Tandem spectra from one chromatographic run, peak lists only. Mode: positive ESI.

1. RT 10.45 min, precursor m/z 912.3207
[287.245,24]
[591.528,82]
[606.837,34]
[607.859,220]
[608.858,158]
[608.878,57]
[609.868,276]
[610.882,237]
[611.884,94]
[612.883,106]
[612.925,30]
[613.869,45]
[613.896,55]
[894.881,67]
[912.321,999]

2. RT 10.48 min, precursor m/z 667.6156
[368.346,41]
[369.352,230]
[370.355,735]
[371.360,999]
[372.363,387]
[667.615,512]

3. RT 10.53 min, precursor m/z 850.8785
[549.490,166]
[551.503,777]
[577.518,999]
[579.532,67]
[605.552,90]

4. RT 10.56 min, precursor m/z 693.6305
[135.119,44]
[234.235,41]
[369.353,249]
[370.356,772]
[371.358,999]
[372.360,426]
[693.628,514]

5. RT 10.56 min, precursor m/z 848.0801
[547.475,418]
[548.462,558]
[549.518,628]
[550.493,629]
[574.483,999]
[574.531,642]
[576.482,143]
[601.513,438]
[602.518,585]

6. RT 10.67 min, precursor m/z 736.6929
[88.078,66]
[88.114,627]
[116.144,70]
[179.002,43]
[431.284,93]
[701.579,227]
[719.590,110]
[736.693,999]

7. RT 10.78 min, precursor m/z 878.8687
[577.520,984]
[579.536,917]
[605.552,999]
[861.794,44]

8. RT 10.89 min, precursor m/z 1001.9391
[88.114,147]
[603.545,25]
[605.536,13]
[631.553,52]
[920.572,31]
[1001.942,999]

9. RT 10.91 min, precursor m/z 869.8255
[579.536,54]
[580.538,273]
[581.543,516]
[582.547,376]
[869.827,999]

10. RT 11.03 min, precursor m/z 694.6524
[369.352,486]
[579.535,999]
[694.645,156]

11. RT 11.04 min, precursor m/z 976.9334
[88.113,127]
[100.114,15]
[369.353,8]
[941.943,17]
[942.029,7]
[976.923,999]

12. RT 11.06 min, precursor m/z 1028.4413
[633.924,52]
[634.942,495]
[635.944,979]
[636.944,103]
[760.024,71]
[761.026,145]
[1028.435,999]

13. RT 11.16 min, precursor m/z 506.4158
[88.114,239]
[116.144,999]
[118.120,57]
[489.264,58]
[506.412,89]

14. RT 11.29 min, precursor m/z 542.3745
[196.980,224]
[222.991,132]
[225.010,648]
[235.026,190]
[253.043,329]
[465.295,153]
[495.288,224]
[507.326,999]
[507.368,160]
[525.331,41]
[542.372,275]

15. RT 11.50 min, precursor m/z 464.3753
[74.099,737]
[88.117,96]
[207.031,59]
[210.971,59]
[341.029,189]
[343.014,404]
[405.140,41]
[429.082,664]
[431.075,311]
[431.097,42]
[447.114,930]
[464.373,999]

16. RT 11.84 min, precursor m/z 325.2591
[88.113,329]
[204.941,98]
[221.007,68]
[222.976,319]
[223.107,63]
[223.983,57]
[238.151,82]
[264.985,999]
[265.971,75]
[283.181,77]
[325.260,48]

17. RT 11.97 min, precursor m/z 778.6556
[116.145,85]
[221.049,186]
[237.044,52]
[461.293,70]
[473.331,260]
[491.339,57]
[725.616,106]
[743.625,979]
[761.637,139]
[778.662,999]

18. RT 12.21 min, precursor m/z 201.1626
[59.936,61]
[84.081,48]
[98.976,273]
[99.979,170]
[100.039,91]
[100.957,407]
[118.943,256]
[123.961,102]
[132.964,399]
[140.962,163]
[141.966,86]
[142.035,156]
[159.114,148]
[159.971,999]
[160.035,66]
[182.988,71]
[183.974,124]
[201.160,926]

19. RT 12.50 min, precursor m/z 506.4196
[88.113,296]
[116.144,999]

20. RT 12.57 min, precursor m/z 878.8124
[576.508,18]
[577.521,220]
[578.524,166]
[579.533,369]
[598.501,18]
[603.537,19]
[604.542,118]
[605.551,321]
[861.786,18]
[878.815,999]

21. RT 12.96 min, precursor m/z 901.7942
[601.518,147]
[602.523,245]
[603.533,49]
[604.538,140]
[604.560,14]
[901.804,999]

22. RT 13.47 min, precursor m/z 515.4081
[55.021,52]
[102.129,42]
[143.017,117]
[329.212,101]
[329.220,76]
[437.215,395]
[455.223,999]
[515.414,952]

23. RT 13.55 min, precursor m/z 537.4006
[147.066,26]
[148.069,9]
[221.092,6]
[281.052,91]
[282.052,132]
[282.279,16]
[327.962,34]
[342.013,7]
[342.020,14]
[416.039,38]
[459.200,30]
[477.203,29]
[504.104,72]
[504.125,11]
[520.143,75]
[537.397,999]

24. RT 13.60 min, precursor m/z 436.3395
[88.115,172]
[149.024,653]
[205.012,81]
[263.049,46]
[271.974,418]
[375.957,55]
[391.288,696]
[436.345,999]

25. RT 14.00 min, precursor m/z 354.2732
[88.113,480]
[103.078,69]
[107.966,30]
[175.132,77]
[234.903,59]
[252.169,23]
[293.978,50]
[294.003,33]
[337.224,168]
[354.276,999]

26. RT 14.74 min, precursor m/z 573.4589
[59.064,999]
[261.109,60]
[513.180,841]

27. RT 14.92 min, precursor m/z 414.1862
[88.114,999]
[102.127,44]
[378.922,278]
[396.935,53]
[414.186,156]

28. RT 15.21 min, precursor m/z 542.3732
[196.978,63]
[222.995,101]
[225.010,370]
[235.032,95]
[253.037,71]
[507.334,999]
[525.338,270]
[542.374,994]

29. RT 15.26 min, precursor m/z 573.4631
[59.063,191]
[513.184,18]
[522.305,54]
[573.469,999]

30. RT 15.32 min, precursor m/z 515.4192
[88.112,163]
[115.021,62]
[143.017,360]
[329.214,305]
[437.218,424]
[455.222,692]
[479.269,51]
[515.416,999]

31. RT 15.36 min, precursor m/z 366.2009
[88.113,449]
[201.048,105]
[279.094,999]
[296.910,114]
[331.951,74]
[366.199,355]

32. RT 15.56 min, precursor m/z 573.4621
[59.064,186]
[253.981,13]
[513.208,108]
[573.467,999]

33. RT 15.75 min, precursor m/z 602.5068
[88.114,999]

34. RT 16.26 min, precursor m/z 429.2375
[88.113,466]
[89.119,170]
[102.130,296]
[128.950,205]
[324.996,163]
[341.010,999]
[376.922,350]

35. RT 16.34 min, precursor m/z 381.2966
[69.050,23]
[88.112,16]
[102.131,52]
[103.132,14]
[133.985,20]
[172.941,13]
[214.993,15]
[217.001,15]
[226.180,15]
[238.925,16]
[243.942,16]
[258.924,16]
[258.964,22]
[260.959,185]
[280.096,68]
[302.883,24]
[320.940,98]
[320.964,18]
[321.022,37]
[321.134,24]
[362.981,19]
[381.299,999]

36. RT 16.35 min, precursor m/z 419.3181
[71.089,95]
[89.114,174]
[135.004,49]
[149.024,406]
[232.960,43]
[255.979,45]
[256.968,68]
[257.010,159]
[270.951,70]
[280.932,71]
[289.173,96]
[298.928,73]
[298.943,49]
[298.965,98]
[299.008,73]
[314.968,452]
[340.937,52]
[358.970,80]
[359.006,161]
[359.113,107]
[359.166,54]
[419.312,999]

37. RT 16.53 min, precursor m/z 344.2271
[98.985,164]
[152.062,51]
[174.993,110]
[215.026,82]
[251.002,131]
[327.009,327]
[327.079,999]
[327.202,45]

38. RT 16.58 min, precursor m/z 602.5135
[88.114,505]
[212.123,33]
[525.225,52]
[602.519,999]

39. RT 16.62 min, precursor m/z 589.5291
[59.063,229]
[88.114,19]
[589.532,999]

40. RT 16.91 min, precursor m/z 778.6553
[116.145,56]
[193.015,42]
[221.048,256]
[461.293,42]
[473.331,354]
[491.346,55]
[725.614,64]
[731.588,55]
[743.624,999]
[761.617,53]
[761.644,135]
[778.661,897]

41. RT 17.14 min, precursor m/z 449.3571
[59.063,999]
[387.085,64]

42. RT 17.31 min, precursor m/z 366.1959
[88.114,512]
[201.049,75]
[263.023,78]
[279.094,999]
[286.895,74]
[296.903,66]
[296.921,50]
[314.925,86]
[331.954,70]

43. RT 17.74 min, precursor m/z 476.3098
[303.049,34]
[459.292,543]
[476.311,999]

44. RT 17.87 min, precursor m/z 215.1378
[113.950,971]
[154.980,994]
[173.121,350]
[198.080,999]
[198.132,875]

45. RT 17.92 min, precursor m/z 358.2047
[152.066,41]
[165.070,76]
[196.980,50]
[251.044,47]
[256.875,100]
[256.966,120]
[341.096,999]
[358.205,47]

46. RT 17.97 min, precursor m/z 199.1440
[56.970,47]
[57.938,151]
[98.971,988]
[116.948,262]
[130.967,57]
[138.974,44]
[140.003,81]
[157.102,62]
[157.975,999]
[158.013,203]
[180.981,351]
[199.142,412]

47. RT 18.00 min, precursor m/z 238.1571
[56.966,133]
[84.080,135]
[98.976,56]
[136.923,650]
[158.994,106]
[196.104,79]
[196.141,345]
[196.911,79]
[196.991,40]
[221.169,146]
[238.155,999]

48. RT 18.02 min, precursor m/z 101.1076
[56.063,86]
[59.051,84]
[59.063,595]
[60.046,209]
[60.053,117]
[82.997,71]
[84.091,43]
[101.110,999]

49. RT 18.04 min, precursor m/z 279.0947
[98.975,999]
[136.920,122]
[149.024,141]
[158.997,800]
[159.033,425]
[201.046,455]
[205.087,51]
[218.942,49]
[219.020,203]
[219.055,305]
[219.086,102]
[279.093,727]

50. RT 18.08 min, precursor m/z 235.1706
[57.075,28]
[98.977,74]
[133.108,16]
[157.022,89]
[174.914,9]
[176.886,37]
[179.108,146]
[179.117,19]
[194.125,10]
[216.954,207]
[218.110,54]
[235.168,999]

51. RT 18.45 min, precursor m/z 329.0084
[98.985,826]
[104.987,68]
[128.953,95]
[174.991,392]
[176.986,155]
[228.906,51]
[251.002,106]
[252.991,252]
[253.004,53]
[329.006,999]

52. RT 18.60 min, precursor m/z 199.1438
[54.990,49]
[55.002,54]
[57.939,141]
[97.992,137]
[98.962,184]
[98.975,630]
[113.990,42]
[115.054,64]
[116.948,235]
[126.968,82]
[138.968,43]
[140.004,101]
[157.100,58]
[157.977,999]
[158.013,564]
[180.980,173]
[199.144,191]

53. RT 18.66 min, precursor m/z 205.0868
[98.978,174]
[102.967,266]
[103.010,709]
[112.923,93]
[128.957,198]
[145.013,999]
[169.965,626]
[202.969,373]

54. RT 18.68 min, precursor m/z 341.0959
[130.935,65]
[152.059,60]
[158.905,51]
[165.064,51]
[172.977,30]
[194.927,32]
[210.864,42]
[214.953,130]
[218.971,34]
[220.947,34]
[229.048,48]
[236.942,70]
[256.968,64]
[265.060,75]
[278.963,38]
[280.923,53]
[280.938,67]
[296.874,94]
[296.915,108]
[296.955,138]
[296.970,59]
[341.093,999]

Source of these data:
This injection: run type: pooled QC; method: positive ion mode
Title: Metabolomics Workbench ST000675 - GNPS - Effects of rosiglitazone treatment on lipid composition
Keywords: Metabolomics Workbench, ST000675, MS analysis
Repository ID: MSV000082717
